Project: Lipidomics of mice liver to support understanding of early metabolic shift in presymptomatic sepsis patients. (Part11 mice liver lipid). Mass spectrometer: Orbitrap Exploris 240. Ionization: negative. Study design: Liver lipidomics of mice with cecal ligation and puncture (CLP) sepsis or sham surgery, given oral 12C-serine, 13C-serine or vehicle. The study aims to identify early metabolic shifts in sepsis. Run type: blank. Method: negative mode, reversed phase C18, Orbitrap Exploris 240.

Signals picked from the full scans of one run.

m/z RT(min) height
323.900 6.54 3.2e4
359.871 6.54 3.1e4
320.875 6.54 3.0e4
307.898 6.54 3.0e4
265.148 6.55 3.8e4
809.537 6.55 3.3e4
391.031 6.55 2.8e4
619.787 6.56 3.5e4
206.979 6.56 3.4e4
447.850 6.56 2.6e4
557.816 6.57 3.4e4
517.112 6.57 2.7e4
379.936 6.57 2.5e4
560.885 6.58 3.7e4
328.881 6.58 3.2e4
265.889 6.58 2.7e4
427.858 6.59 3.9e4
244.849 6.59 3.1e4
300.003 6.59 3.1e4
243.947 6.59 2.8e4
501.859 6.59 2.6e4
712.774 6.60 4.0e4
690.776 6.60 4.0e4
389.891 6.60 3.8e4
326.904 6.60 2.7e4
444.881 6.60 2.7e4
616.838 6.60 2.7e4
362.940 6.60 2.5e4
848.743 6.62 2.8e4
371.901 6.64 4.2e4
433.871 6.64 4.1e4
503.140 6.64 3.6e4
275.906 6.64 3.3e4
322.873 6.64 3.1e4
232.840 6.64 2.9e4
495.845 6.64 2.7e4
241.823 6.64 2.7e4
618.221 6.64 2.6e4
473.851 6.64 2.5e4
526.848 6.65 2.5e4
650.795 6.66 2.8e4
227.795 6.68 5.8e4
309.174 6.68 2.6e4
323.900 6.68 2.5e4
634.761 6.69 2.8e4
598.792 6.69 2.6e4
346.881 6.69 2.5e4
655.825 6.69 2.4e4
504.804 6.69 2.4e4
518.833 6.70 4.0e4
496.103 6.71 3.7e4
500.845 6.73 4.4e4
535.288 6.73 2.8e4
258.952 6.74 3.1e4
440.828 6.74 2.8e4
223.927 6.75 2.8e4
358.860 6.75 2.6e4
543.225 6.75 2.5e4
362.935 6.76 3.9e4
348.984 6.76 2.5e4
593.853 6.76 2.5e4
616.839 6.77 3.8e4
306.909 6.77 3.2e4
297.004 6.77 2.5e4
344.885 6.78 3.2e4
848.749 6.78 2.9e4
582.818 6.79 4.4e4
780.763 6.79 2.9e4
427.858 6.80 2.6e4
446.103 6.82 2.5e4
248.849 6.83 3.4e4
391.031 6.83 3.0e4
243.947 6.84 2.9e4
577.867 6.84 2.9e4
842.733 6.84 2.9e4
526.848 6.85 3.2e4
269.932 6.85 3.0e4
568.832 6.85 2.5e4
238.871 6.86 4.1e4
441.892 6.86 4.0e4
718.783 6.86 3.7e4
562.818 6.86 3.3e4
393.171 6.86 2.8e4
593.122 6.86 2.7e4
326.904 6.86 2.4e4
465.247 6.88 3.5e4
227.494 6.88 3.2e4
440.909 6.88 2.5e4
225.002 6.89 2.8e4
504.864 6.90 4.0e4
630.804 6.90 3.7e4
716.779 6.90 3.3e4
503.140 6.90 3.2e4
373.904 6.90 2.8e4
347.020 6.90 2.6e4
205.988 6.91 3.1e4
284.950 6.91 2.7e4
912.595 6.92 3.9e4
690.843 6.92 3.3e4
297.004 6.92 2.7e4
